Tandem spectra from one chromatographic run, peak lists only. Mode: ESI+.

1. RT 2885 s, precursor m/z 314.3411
strong (>30%): 239.281 297.297
medium (5-30%): 71.103 74.106 110.107 138.127 148.093 153.185 219.153 258.268 267.315 268.309 269.238 279.223 286.213 298.120 311.270
weak (<5%): 109.136 125.168 155.081 164.112 199.915

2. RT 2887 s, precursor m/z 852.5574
strong (>30%): 184.070 765.545 834.803
medium (5-30%): 634.652 667.583 754.917 766.435 792.742 793.781 816.723 818.874 835.738 843.880
weak (<5%): 674.724 701.358 715.045 740.731 776.805 833.773

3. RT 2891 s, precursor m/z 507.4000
strong (>30%): 489.522
medium (5-30%): 253.106 447.499 448.401 461.468 471.553 477.469
weak (<5%): 224.996 451.407 475.349 490.526

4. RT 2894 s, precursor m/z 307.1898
strong (>30%): 148.983 289.193
medium (5-30%): 167.030 251.190

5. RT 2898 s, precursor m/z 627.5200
strong (>30%): 314.346 339.285 340.280 341.304
medium (5-30%): 269.196 270.214 609.600

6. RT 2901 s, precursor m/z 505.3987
strong (>30%): 487.977 497.075
medium (5-30%): 191.842 217.917 239.265 255.289 269.302 277.269 282.116 317.734 363.361 379.441 425.380 429.457 470.474 486.578
weak (<5%): 403.712

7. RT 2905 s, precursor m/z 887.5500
strong (>30%): 626.645 627.639
medium (5-30%): 625.600 869.881
weak (<5%): 855.751

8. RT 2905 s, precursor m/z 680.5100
strong (>30%): 184.073
medium (5-30%): 185.076 186.077 340.320 341.323

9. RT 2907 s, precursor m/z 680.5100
strong (>30%): 184.038
medium (5-30%): 185.021 186.020 340.342 423.370 424.371

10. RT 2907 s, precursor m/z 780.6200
strong (>30%): 184.073 227.200 255.231
medium (5-30%): 185.076

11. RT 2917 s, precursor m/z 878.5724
strong (>30%): 618.677 623.629 791.757 818.727 820.499 855.475 860.668 861.625
medium (5-30%): 255.208 286.983 309.327 509.496 624.818 631.035 674.680 693.680 730.859 732.707 748.861 802.686 846.900 869.800

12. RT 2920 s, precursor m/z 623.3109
strong (>30%): 267.234 322.022 567.413 605.740 606.367
medium (5-30%): 511.315 604.587

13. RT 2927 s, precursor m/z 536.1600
strong (>30%): 149.044 281.050 299.061
medium (5-30%): 167.055 221.083 223.063 225.042 239.094 326.965 341.017 344.975 359.028 364.394 415.035 479.233

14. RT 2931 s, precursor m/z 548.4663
strong (>30%): 493.407 530.568 531.445
medium (5-30%): 280.247 348.358 435.407 457.503 490.517 502.497 516.671 520.767 529.605 540.203
weak (<5%): 487.690 488.544 505.564 513.482

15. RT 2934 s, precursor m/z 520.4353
strong (>30%): 447.439 502.594 503.465
medium (5-30%): 460.484 464.464 475.728 485.521 488.524 501.778
weak (<5%): 461.516

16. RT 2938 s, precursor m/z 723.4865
strong (>30%): 540.474 664.466
medium (5-30%): 146.981 184.073

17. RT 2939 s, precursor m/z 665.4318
strong (>30%): 540.473 541.476 591.357 647.420
medium (5-30%): 146.981 184.073 340.321 419.398 433.412 479.233 497.239 533.465 535.295 553.302
weak (<5%): 149.060 501.486

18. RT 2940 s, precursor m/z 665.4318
strong (>30%): 609.475 647.535
medium (5-30%): 540.592 541.589 591.466

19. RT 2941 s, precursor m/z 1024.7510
strong (>30%): 227.200 255.231 283.263

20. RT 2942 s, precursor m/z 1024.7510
strong (>30%): 227.198 283.290
medium (5-30%): 255.252 1007.862

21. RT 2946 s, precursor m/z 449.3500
strong (>30%): 141.130 142.148 289.289 290.233 291.205
medium (5-30%): 85.089 143.140 307.347 308.318 309.295 391.473 431.476
weak (<5%): 123.117

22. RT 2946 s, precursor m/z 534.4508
strong (>30%): 516.529
medium (5-30%): 380.307 419.314 423.318 446.776 447.501 460.378 476.556 479.330 498.460 499.366 502.497 517.480
weak (<5%): 262.331 323.357 341.271 365.943 433.678 488.544

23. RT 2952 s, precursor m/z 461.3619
strong (>30%): 149.023
medium (5-30%): 102.985 109.101 120.995 135.080
weak (<5%): 95.085

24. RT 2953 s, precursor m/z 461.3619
strong (>30%): 141.039 289.161 307.180 321.209
medium (5-30%): 85.087 99.090 120.956 148.945 155.031 166.972 191.021 209.072 303.190 405.438 442.429 443.452

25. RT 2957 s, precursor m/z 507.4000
strong (>30%): 489.503
medium (5-30%): 253.182 447.546 448.507 451.470 462.525 471.565 490.590
weak (<5%): 477.450

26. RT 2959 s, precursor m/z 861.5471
strong (>30%): 601.595 843.781
medium (5-30%): 345.229 475.343 476.268 523.304 555.424 605.483 676.696 760.854 776.619 801.950 802.788 816.692 825.679 829.748 844.760
weak (<5%): 299.060 471.345 711.599 723.685 731.754

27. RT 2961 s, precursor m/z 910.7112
strong (>30%): 283.154 648.708 649.720 650.715 651.681 892.663 893.730
medium (5-30%): 285.151 339.396 433.219 549.386 582.560 633.833 716.150 719.829 726.800 728.717 852.773 874.777 876.002 878.824 880.209

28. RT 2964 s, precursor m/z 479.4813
strong (>30%): 109.111 123.096 125.148 151.116 193.194 461.550
medium (5-30%): 111.108 137.096 139.114 153.184 165.154 179.177 191.204 207.211 233.297 235.297 275.314 317.359 419.428 449.546 460.565 462.511

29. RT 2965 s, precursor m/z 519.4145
strong (>30%): 463.315 474.513
medium (5-30%): 407.379 418.412 419.313 445.405 446.475 456.740 461.287 475.473 483.505 487.484 500.595 502.811
weak (<5%): 151.159 416.482 457.689 473.574 511.001

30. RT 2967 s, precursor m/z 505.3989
strong (>30%): 204.149 319.339 363.236 430.459 449.438 473.486 477.719 488.430
medium (5-30%): 283.149 373.438 375.690 383.397 391.207 405.412 406.753 417.226 435.924 437.487 475.371 485.526 486.673 489.183

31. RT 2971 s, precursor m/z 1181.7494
strong (>30%): 549.725 611.485 621.639 637.737 710.702 711.745 726.719 875.130 892.919 906.060 915.975 1123.989 1137.159 1146.821 1163.890 1165.068
medium (5-30%): 427.265 548.694 685.541 1136.397 1145.768 1147.995

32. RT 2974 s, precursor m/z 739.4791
strong (>30%): 184.005 680.574
medium (5-30%): 185.009 227.133 228.171 255.226 256.216 257.246 556.477 598.621 679.653 721.770

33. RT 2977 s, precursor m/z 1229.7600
strong (>30%): 309.349 587.519 819.968 949.846 1082.308 1096.144 1165.819 1194.358 1212.161
medium (5-30%): 386.147 590.698 723.765 750.048 779.545 851.587 866.616 913.873 973.230 1012.139 1097.832 1150.310 1186.109

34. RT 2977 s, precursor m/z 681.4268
strong (>30%): 184.073 513.238 537.274 569.300
medium (5-30%): 185.076 186.077 340.320 341.323 439.203 457.175 479.233 481.212 495.266 535.296 591.358 593.337 625.361 647.420
weak (<5%): 187.080

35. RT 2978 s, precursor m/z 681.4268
strong (>30%): 625.469
medium (5-30%): 569.414 647.574

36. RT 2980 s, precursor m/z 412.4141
strong (>30%): 394.443
medium (5-30%): 338.386 377.412 395.381
weak (<5%): 301.167

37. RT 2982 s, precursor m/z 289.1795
strong (>30%): 271.270
medium (5-30%): 135.151 177.185 201.216 229.230 247.202 253.122 272.337
weak (<5%): 161.170

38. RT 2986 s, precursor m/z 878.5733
strong (>30%): 623.722 820.679 846.777 860.724 861.762
medium (5-30%): 255.294 511.531 609.587 612.712 615.882 627.697 646.683 679.702 695.639 724.623 728.747 753.162 767.187 791.612 793.726 842.683 843.672

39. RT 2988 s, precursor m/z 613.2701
strong (>30%): 596.225
medium (5-30%): 239.247 327.345 340.048 594.755

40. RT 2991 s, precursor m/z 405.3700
strong (>30%): 293.265
medium (5-30%): 387.386

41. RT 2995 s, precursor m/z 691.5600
strong (>30%): 184.073
medium (5-30%): 185.076 186.077

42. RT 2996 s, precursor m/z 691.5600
strong (>30%): 184.073 185.031
medium (5-30%): 186.054 672.737 673.718

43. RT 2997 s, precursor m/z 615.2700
strong (>30%): 327.336 328.347 597.716 598.348
medium (5-30%): 241.250 329.366 342.020 596.743
weak (<5%): 340.071

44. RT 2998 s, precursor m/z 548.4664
strong (>30%): 513.505 530.638 531.587
medium (5-30%): 227.274 377.354 490.651 493.478 512.665 516.585 529.681
weak (<5%): 488.853

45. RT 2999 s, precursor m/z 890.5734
strong (>30%): 624.610 858.719
medium (5-30%): 267.202 623.628 630.708 830.891 872.802
weak (<5%): 597.583 818.890 831.745 873.733

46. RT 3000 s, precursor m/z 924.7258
strong (>30%): 298.991 664.590 665.630 906.892
medium (5-30%): 227.252 283.337 310.346 341.314 345.267 457.346 481.363 569.385 619.553 625.650 627.746 643.454 663.637 683.733 753.695 866.919 894.175 907.823

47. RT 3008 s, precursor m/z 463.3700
strong (>30%): 141.108 142.170 289.179 290.212 291.203 304.282 305.291 309.320 323.274 445.537 446.293
medium (5-30%): 99.121 149.038 155.169 156.167 307.277 308.295 322.338 407.458 419.341 431.364
weak (<5%): 351.415

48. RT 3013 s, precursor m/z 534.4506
strong (>30%): 516.625 517.556
medium (5-30%): 227.259 228.235 229.152 422.276 447.521 461.519 474.516 477.549 487.660 488.598 498.596 499.652 502.612

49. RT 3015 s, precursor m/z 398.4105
strong (>30%): 370.403 380.388
medium (5-30%): 300.325 324.362 354.373 368.386
weak (<5%): 97.101 109.065 109.101 123.116

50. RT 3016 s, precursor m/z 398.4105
strong (>30%): 370.432 380.400
medium (5-30%): 127.077 299.204 324.399 328.329 363.411 371.320 381.351

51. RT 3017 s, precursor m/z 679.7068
strong (>30%): 184.073
medium (5-30%): 185.076 340.356

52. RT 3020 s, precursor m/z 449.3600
strong (>30%): 141.108 142.162 289.247 290.241 291.209 431.503
medium (5-30%): 86.122 123.148 149.007 149.992 151.122 308.264 309.321 391.472 432.407
weak (<5%): 137.093 165.177 207.171 307.271 361.431

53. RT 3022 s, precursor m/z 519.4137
strong (>30%): 393.331 459.548 463.389 473.661 483.661 487.594 500.857 502.564
medium (5-30%): 153.180 281.092 335.363 365.413 391.467 407.460 460.470 462.555 475.679 477.538 489.565 490.722 491.729 503.349

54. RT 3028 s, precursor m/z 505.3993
strong (>30%): 449.457 487.549
medium (5-30%): 263.312 407.474 417.336 447.514 459.454 488.520 497.142
weak (<5%): 393.412 431.712 463.378 477.654

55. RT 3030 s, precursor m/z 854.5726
strong (>30%): 184.027 767.671
medium (5-30%): 753.825 794.804 836.709 837.679
weak (<5%): 591.542 599.704 669.807 671.633 795.744

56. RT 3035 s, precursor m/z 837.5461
strong (>30%): 184.073
medium (5-30%): 146.981 185.077 227.200 228.203 547.471 569.451 652.533 654.618 693.444 752.517 778.604

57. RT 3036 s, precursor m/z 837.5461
strong (>30%): 652.636 752.632
medium (5-30%): 651.699 706.724 778.777 819.895
weak (<5%): 725.641 777.838 805.665

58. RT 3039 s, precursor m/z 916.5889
strong (>30%): 309.933 650.616 884.704
medium (5-30%): 263.066 286.932 469.428 470.408 607.680 649.618 651.511 676.467 843.761 857.597 898.894

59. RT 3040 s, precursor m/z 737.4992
strong (>30%): 184.073
medium (5-30%): 185.076 596.473
weak (<5%): 737.509

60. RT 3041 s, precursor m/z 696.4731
strong (>30%): 184.073 185.076 186.077 281.247 309.278 311.294 527.252 528.257 584.319
medium (5-30%): 133.085 227.202 228.203 256.235 262.252 310.281 480.235 536.298 583.317 592.362 640.384 648.425 660.628

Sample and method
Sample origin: Homo sapiens
Acquired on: LTQ Orbitrap Velos
Preparation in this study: MPLEx chloroform/methanol extraction of cells, lipid (organic) phase dried; LC-MS/MS lipidomics in positive mode on a C18 HSS T3 column, LTQ Orbitrap Velos.
This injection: treatment: icMERS-CoV infection; time: 48 h; material: primary lung fibroblasts; method: lipidomics LC-MS/MS, HSST3 column, positive mode
Data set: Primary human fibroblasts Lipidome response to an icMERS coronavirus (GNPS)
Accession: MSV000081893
